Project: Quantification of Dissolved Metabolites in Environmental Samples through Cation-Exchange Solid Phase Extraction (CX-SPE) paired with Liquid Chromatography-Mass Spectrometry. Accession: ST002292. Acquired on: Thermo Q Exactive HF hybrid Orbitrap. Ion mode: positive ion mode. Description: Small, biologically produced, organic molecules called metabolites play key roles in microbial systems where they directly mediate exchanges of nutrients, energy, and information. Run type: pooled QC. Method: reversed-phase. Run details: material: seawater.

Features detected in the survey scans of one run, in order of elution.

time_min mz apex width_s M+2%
0.95 171.959 7.9e4 11 -
0.95 253.576 7.8e4 4 -
0.95 197.048 7.7e4 2 -
0.95 340.072 7.7e4 5 -
0.95 178.998 7.1e4 4 -
0.95 201.976 6.4e4 2 -
0.95 137.971 6.3e4 4 -
0.95 213.091 6.1e4 2 -
0.95 98.014 5.7e4 3 -
0.96 184.003 4.3e5 6 -
0.96 225.534 3.7e5 2 -
0.96 193.569 3.1e5 1 -
0.96 225.033 3.1e5 2 -
0.96 160.987 2.8e5 6 -
0.96 138.091 2.2e5 2 -
0.96 214.026 1.9e5 2 -
0.96 200.972 1.4e5 175 -
0.96 163.050 1.2e5 2 -
0.96 153.033 1.1e5 405 -
0.96 227.983 1.0e5 4 -
0.96 134.987 9.4e4 7 -
0.96 155.154 8.8e4 10 -
0.96 266.175 8.0e4 3 -
0.96 191.023 7.8e4 11 -
0.96 109.076 7.8e4 3 -
0.96 121.966 7.5e4 13 -
0.96 156.041 7.4e4 12 -
0.96 135.970 5.9e4 2 -
0.96 175.535 5.8e4 5 -
0.96 268.176 5.8e4 1 -
0.96 101.950 5.7e4 3 -
0.96 122.547 4.2e5 12 -
0.96 172.019 1.2e5 8 -
0.96 320.075 1.2e5 6 -
0.96 225.030 1.1e5 7 -
0.96 177.017 8.6e4 12 -
0.96 294.000 8.3e4 28 -
0.96 171.063 7.6e4 1 -
0.96 130.526 7.3e4 8 -
0.96 160.007 7.1e4 17 -
0.96 125.082 7.0e4 20 -
0.96 155.992 7.0e4 12 -
0.96 177.552 6.9e4 23 -
0.96 233.967 6.5e4 7 -
0.97 149.023 5.0e5 2 -
0.97 147.055 4.4e5 2 -
0.97 208.133 2.7e5 4 -
0.97 112.018 2.6e5 4 -
0.97 162.007 2.3e5 160 -
0.97 129.979 1.8e5 197 -
0.97 284.081 1.4e5 2 -
0.97 145.000 1.2e5 28 -
0.97 152.107 1.2e5 7 -
0.97 147.990 9.2e4 21 -
0.97 255.376 6.9e4 2 -
0.97 273.955 6.8e4 4 -
0.97 155.107 6.2e4 8 -
0.97 271.917 5.5e4 3 -
0.97 171.993 4.2e5 10 -
0.97 167.549 2.9e5 17 -
0.97 130.967 2.9e5 6 -
0.97 188.563 2.8e5 15 -
0.97 169.977 2.0e5 11 -
0.97 169.097 2.0e5 3 -
0.97 194.066 1.7e5 2 -
0.97 266.884 1.4e5 3 -
0.97 316.053 1.3e5 148 -
0.97 118.050 1.2e5 2 -
0.97 204.967 1.1e5 4 -
0.97 130.017 6.9e4 34 -
0.97 296.971 6.8e4 4 -
0.97 240.123 6.6e4 3 -
0.97 96.961 6.5e4 17 -
0.97 267.019 6.0e4 2 -
0.97 202.014 6.0e4 4 -
0.98 295.014 1.7e5 3 -
0.98 282.170 1.5e5 3 -
0.98 203.139 1.1e5 3 -
0.98 131.011 1.0e5 14 -
0.98 188.128 9.5e4 6 -
0.98 197.023 8.3e4 2 -
0.98 266.034 7.7e4 2 -
0.98 102.532 6.9e4 5 -
0.98 142.123 6.5e4 8 -
0.98 220.051 5.5e4 7 -
0.98 267.145 3.1e5 2 -
0.98 119.049 2.3e5 3 -
0.98 147.044 2.0e5 3 -
0.98 195.959 1.3e5 5 -
0.98 237.000 9.7e4 12 -
0.98 231.995 9.4e4 7 -
0.98 153.949 7.6e4 28 -
0.98 153.066 7.0e4 2 -
0.98 121.065 7.0e4 6 -
0.98 97.969 6.8e4 32 -
0.99 149.023 4.5e5 9 -
0.99 156.138 4.5e5 2 -
0.99 180.102 2.6e5 3 -
0.99 111.969 2.2e5 179 -
0.99 207.985 2.1e5 22 -
0.99 255.944 1.7e5 5 -
0.99 260.001 9.8e4 16 -
0.99 236.985 8.0e4 9 -
0.99 208.955 7.2e4 4 -
0.99 213.970 7.2e4 2 -
0.99 319.054 6.8e4 8 -
0.99 151.937 6.3e4 25 -
0.99 173.030 3.0e5 102 -
0.99 177.055 2.7e5 82 -
0.99 156.066 1.4e5 2 -
0.99 151.950 1.1e5 26 -
0.99 308.073 8.8e4 2 -
0.99 174.055 7.0e4 2 -
0.99 148.523 6.4e4 4 -
0.99 180.052 6.2e4 1 -
0.99 178.086 5.7e4 6 -
1.00 218.975 2.5e5 23 -
1.00 207.105 2.0e5 2 -
1.00 198.001 2.0e5 26 -
1.00 124.076 1.8e5 6 -
1.00 169.032 1.3e5 2 -
1.00 237.087 8.9e4 4 -
1.00 174.124 8.6e4 3 -
1.00 247.115 7.1e4 2 -
1.00 133.968 6.3e4 6 -
1.00 178.123 5.9e4 3 -
1.00 231.971 1.6e5 5 -
1.00 104.031 1.5e5 13 -
1.00 101.071 9.7e4 8 -
1.00 232.928 9.0e4 6 -
1.00 102.533 6.9e4 8 -
1.00 261.144 6.7e4 7 -
1.00 333.064 6.1e4 4 -
1.01 125.071 2.0e5 7 -
1.01 153.055 1.0e5 26 -
1.01 146.980 1.0e5 12 -
1.01 115.958 7.6e4 6 -
1.01 273.022 6.2e4 7 -
1.01 280.140 6.0e4 1 -
1.01 160.031 5.8e4 5 -
1.01 219.136 5.7e4 1 -
1.01 93.045 1.6e5 2 -
1.01 171.055 1.2e5 3 -
1.01 180.990 9.6e4 141 -
1.01 228.032 7.3e4 2 -
1.01 185.559 6.9e4 9 -
1.02 209.043 3.5e5 2 -
1.02 165.091 6.3e4 9 -
1.02 180.044 6.0e4 12 -
1.02 232.118 2.9e5 2 -
1.02 110.522 1.4e5 4 -
1.02 210.149 1.1e5 2 -
1.02 250.144 7.5e4 2 -
1.02 157.029 5.6e4 20 -
1.02 536.084 5.6e4 2 -
1.03 369.007 3.6e5 3 -
1.03 281.974 1.8e5 3 -
1.03 132.004 1.6e5 18 -
1.03 329.018 1.5e5 3 -
1.03 304.007 1.0e5 3 -
1.03 355.976 9.6e4 3 -
1.03 342.944 9.1e4 3 -
1.03 542.021 9.0e4 2 -
1.03 302.488 8.1e4 2 -
1.03 524.995 7.6e4 1 -
1.03 376.004 7.4e4 3 -
1.03 361.997 7.1e4 3 -
1.03 285.996 7.0e4 3 -
1.03 384.006 6.0e4 1 -
1.03 327.023 5.8e4 3 -
1.03 349.962 5.7e4 3 -
1.03 113.031 4.1e5 2 -
1.03 299.985 4.1e5 3 -
1.03 317.996 3.9e5 3 -
1.03 355.018 3.1e5 3 -
1.03 101.060 3.1e5 4 -
1.03 307.023 2.2e5 3 -
1.03 334.978 2.2e5 3 -
1.03 327.980 2.0e5 3 -
1.03 380.000 1.5e5 3 -
1.03 345.991 1.5e5 2 -
1.03 272.092 1.4e5 2 -
1.03 246.965 1.4e5 3 -
1.03 325.034 1.3e5 2 -
1.03 348.050 1.1e5 3 -
1.03 122.037 1.0e5 2 -
1.03 495.057 9.9e4 3 -
1.03 306.002 9.1e4 3 -
1.03 469.979 8.1e4 2 -
1.03 346.968 6.9e4 2 -
1.03 456.074 6.3e4 2 -
1.03 203.013 6.3e4 2 -
1.03 439.048 6.2e4 2 -
1.03 215.139 6.0e4 2 -
1.03 223.034 6.0e4 2 -
1.03 505.950 5.8e4 2 -
1.03 144.066 5.7e4 3 -
1.04 141.047 4.5e5 3 -
1.04 151.074 4.0e5 2 -
1.04 124.539 3.6e5 3 -
